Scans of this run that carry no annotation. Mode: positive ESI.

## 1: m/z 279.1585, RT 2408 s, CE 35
#mz|norm. int.
113.034|43
123.115|36
149.080|262
167.115|37
204.879|999
237.826|107
247.021|59
250.974|31
261.087|123
261.736|51

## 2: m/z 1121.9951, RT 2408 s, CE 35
#mz|norm. int.
534.302|38
759.112|53
778.142|80
790.190|90
877.910|234
890.084|340
990.071|999
990.915|152
1090.294|81

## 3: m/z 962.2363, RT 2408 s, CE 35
#mz|norm. int.
943.048|999

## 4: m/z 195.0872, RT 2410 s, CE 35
#mz|norm. int.
133.014|49
137.942|999
153.861|109
176.885|58

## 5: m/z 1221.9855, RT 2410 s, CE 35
#mz|norm. int.
462.772|46
778.242|160
779.117|73
858.323|67
865.930|70
877.966|141
879.023|47
889.845|88
959.211|44
978.145|126
989.580|98
990.204|361
1090.079|999
1091.141|300

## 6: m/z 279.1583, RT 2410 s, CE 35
#mz|norm. int.
148.998|144
204.906|999
233.115|69
243.186|60
261.309|38
262.095|63

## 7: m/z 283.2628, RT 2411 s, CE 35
#mz|norm. int.
88.914|132
107.067|40
135.148|127
149.103|85
150.182|42
154.079|99
194.946|70
223.089|40
229.289|58
241.207|175
243.019|162
247.236|816
255.153|67
265.179|999
266.013|46
274.278|119

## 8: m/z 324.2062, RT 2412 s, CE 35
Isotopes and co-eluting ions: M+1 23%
#mz|norm. int.
212.065|38
268.219|999

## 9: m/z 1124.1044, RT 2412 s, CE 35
#mz|norm. int.
408.245|880
759.823|999

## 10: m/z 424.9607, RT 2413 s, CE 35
#mz|norm. int.
318.447|82
336.307|164
365.427|365
402.575|103
406.862|999

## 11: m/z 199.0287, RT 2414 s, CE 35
#mz|norm. int.
86.009|53
97.033|176
108.070|42
110.941|67
121.058|228
123.084|36
125.159|55
128.062|91
135.101|33
139.165|42
152.825|79
157.971|999
180.907|394

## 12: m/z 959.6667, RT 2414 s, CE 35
#mz|norm. int.
713.983|222
820.411|999
883.742|187
920.318|277
921.802|185

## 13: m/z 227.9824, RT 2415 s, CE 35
#mz|norm. int.
171.222|40
186.931|999
209.116|87
210.029|107

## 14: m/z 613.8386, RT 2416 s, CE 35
#mz|norm. int.
268.790|999
595.346|488

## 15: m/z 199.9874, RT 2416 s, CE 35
#mz|norm. int.
158.853|999

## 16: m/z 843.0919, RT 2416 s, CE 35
#mz|norm. int.
338.467|999
807.639|809

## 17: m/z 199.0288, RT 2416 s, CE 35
#mz|norm. int.
68.953|79
78.958|35
81.003|136
83.056|128
85.943|63
94.958|62
96.967|112
106.988|41
111.045|219
112.031|36
114.059|58
121.093|106
124.961|79
135.034|71
153.189|43
157.964|999
163.072|86
171.122|32
177.957|35
181.023|245

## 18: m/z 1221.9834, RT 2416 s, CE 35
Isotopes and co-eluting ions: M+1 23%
#mz|norm. int.
565.729|84
656.371|98
666.267|167
678.463|46
778.037|32
857.843|80
877.907|631
887.138|41
890.187|60
978.146|277
990.201|309
991.603|50
1090.000|999
1090.633|82

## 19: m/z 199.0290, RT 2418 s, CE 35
#mz|norm. int.
66.962|71
69.090|88
83.031|152
94.975|143
98.071|36
100.075|41
108.898|45
110.882|173
135.097|135
142.110|71
152.971|48
157.906|999
162.859|58
181.226|132

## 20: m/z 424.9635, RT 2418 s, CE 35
#mz|norm. int.
241.215|107
279.302|59
322.968|145
334.834|140
384.322|41
393.264|41
407.279|999
409.043|140
412.103|107

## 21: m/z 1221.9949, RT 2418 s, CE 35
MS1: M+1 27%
#mz|norm. int.
758.314|52
779.839|46
877.726|89
879.416|35
889.986|116
978.151|174
979.206|185
990.044|438
1090.167|999

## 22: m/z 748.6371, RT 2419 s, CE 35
#mz|norm. int.
702.602|999

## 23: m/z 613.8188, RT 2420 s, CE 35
#mz|norm. int.
206.048|231
569.136|866
604.517|999

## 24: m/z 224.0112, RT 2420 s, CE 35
#mz|norm. int.
174.831|31
178.120|68
183.021|999
200.862|132
206.114|39
207.095|334
208.263|38

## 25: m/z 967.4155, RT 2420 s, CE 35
#mz|norm. int.
263.910|999

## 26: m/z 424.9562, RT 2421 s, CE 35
#mz|norm. int.
204.315|659
309.110|463
365.251|831
396.867|999

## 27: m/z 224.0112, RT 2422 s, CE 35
#mz|norm. int.
149.819|45
182.860|999
189.003|41
207.000|415

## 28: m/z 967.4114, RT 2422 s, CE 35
#mz|norm. int.
291.069|999
784.512|190

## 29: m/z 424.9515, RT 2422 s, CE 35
#mz|norm. int.
163.189|130
357.339|87
378.123|166
386.756|145
392.267|306
407.378|999

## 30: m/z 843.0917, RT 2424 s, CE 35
#mz|norm. int.
816.082|999

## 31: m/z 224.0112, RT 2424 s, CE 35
#mz|norm. int.
156.139|70
164.958|55
182.989|999
207.237|357

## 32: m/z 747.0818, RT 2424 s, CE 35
#mz|norm. int.
454.468|769
566.873|999
692.859|405
700.885|701
732.780|744
740.795|162

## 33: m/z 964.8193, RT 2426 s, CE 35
#mz|norm. int.
302.881|517
379.305|733
895.468|999

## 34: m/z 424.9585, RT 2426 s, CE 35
#mz|norm. int.
378.225|347
388.242|769
407.126|999

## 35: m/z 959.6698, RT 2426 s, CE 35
#mz|norm. int.
481.497|999

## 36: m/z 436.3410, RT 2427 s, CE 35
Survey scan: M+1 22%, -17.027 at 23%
#mz|norm. int.
236.935|41
391.054|999

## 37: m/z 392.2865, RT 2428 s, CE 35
#mz|norm. int.
148.964|999
150.064|768
375.448|285

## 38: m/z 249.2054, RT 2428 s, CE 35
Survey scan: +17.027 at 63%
#mz|norm. int.
101.017|44
114.840|280
133.087|59
172.936|999
193.122|35
202.799|40
230.898|178

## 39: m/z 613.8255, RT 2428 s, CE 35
#mz|norm. int.
325.280|999
554.327|688
596.062|242
604.560|156

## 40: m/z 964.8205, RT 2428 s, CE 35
#mz|norm. int.
648.251|894
940.942|999

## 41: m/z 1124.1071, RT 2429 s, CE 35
#mz|norm. int.
668.207|273
699.882|266
972.479|70
992.183|433
1101.998|133
1105.612|169
1106.405|999

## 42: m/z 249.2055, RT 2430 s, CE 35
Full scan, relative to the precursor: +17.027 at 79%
#mz|norm. int.
114.856|282
116.872|47
172.961|999
174.921|81
203.042|40
230.944|150

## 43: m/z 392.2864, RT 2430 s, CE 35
#mz|norm. int.
145.134|55
148.985|999
150.004|307
167.078|368
168.062|207
222.172|106
260.108|117
261.061|57
279.131|584
280.078|478
289.305|164
346.196|383
347.141|92
374.059|309

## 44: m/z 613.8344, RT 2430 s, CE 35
#mz|norm. int.
532.992|128
545.320|999
577.087|689
593.658|415
596.025|642
605.462|769

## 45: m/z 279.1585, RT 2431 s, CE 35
#mz|norm. int.
149.033|999
166.921|214
229.931|515
236.788|474
239.046|352
260.997|755

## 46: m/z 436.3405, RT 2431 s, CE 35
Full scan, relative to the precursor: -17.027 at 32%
#mz|norm. int.
235.277|44
265.105|53
270.948|39
279.062|51
346.866|58
350.855|41
391.097|999
405.340|95
417.969|94
419.282|55

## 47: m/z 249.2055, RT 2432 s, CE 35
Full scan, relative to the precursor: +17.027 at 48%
#mz|norm. int.
172.892|999
174.931|85
203.048|48
230.987|155

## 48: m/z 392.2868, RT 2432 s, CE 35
#mz|norm. int.
148.961|911
149.972|999
167.019|464
167.863|196
279.955|600
329.236|200
346.198|176
347.381|76
374.297|59
377.008|71
384.059|66

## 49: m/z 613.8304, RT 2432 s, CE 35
#mz|norm. int.
355.061|168
362.803|205
437.344|79
516.837|378
577.231|306
585.413|151
587.987|181
588.680|102
594.762|469
596.149|701
599.164|999
599.796|220
605.289|338

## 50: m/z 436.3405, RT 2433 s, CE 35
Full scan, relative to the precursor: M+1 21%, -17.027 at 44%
#mz|norm. int.
259.719|328
376.272|342
389.774|586
390.810|357
427.497|999

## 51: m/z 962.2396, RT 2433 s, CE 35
#mz|norm. int.
880.965|325
944.813|999
949.360|640

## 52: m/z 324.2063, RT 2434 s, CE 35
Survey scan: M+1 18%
#mz|norm. int.
212.145|32
268.166|999

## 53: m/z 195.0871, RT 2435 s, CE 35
#mz|norm. int.
88.925|33
137.946|999
151.016|34
153.918|95
177.138|51

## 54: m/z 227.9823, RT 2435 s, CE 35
#mz|norm. int.
186.881|999
209.876|91
216.080|52

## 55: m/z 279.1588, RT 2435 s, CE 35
#mz|norm. int.
148.984|176
166.864|46
181.206|65
204.810|999
261.165|73

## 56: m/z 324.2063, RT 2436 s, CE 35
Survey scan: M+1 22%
#mz|norm. int.
268.167|999

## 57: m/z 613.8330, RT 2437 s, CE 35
#mz|norm. int.
424.968|986
567.185|464
567.800|551
570.871|525
576.943|842
584.084|999
595.149|323
597.284|400

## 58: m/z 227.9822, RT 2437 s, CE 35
#mz|norm. int.
123.066|35
186.915|999

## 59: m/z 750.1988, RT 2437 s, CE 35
#mz|norm. int.
652.045|227
704.164|434
705.430|163
714.041|410
732.057|999

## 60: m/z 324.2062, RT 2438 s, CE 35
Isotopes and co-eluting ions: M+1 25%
#mz|norm. int.
212.085|33
268.166|999

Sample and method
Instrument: LTQ-FT (Thermo Fisher Scientific)
Sample: blank or medium control
Project: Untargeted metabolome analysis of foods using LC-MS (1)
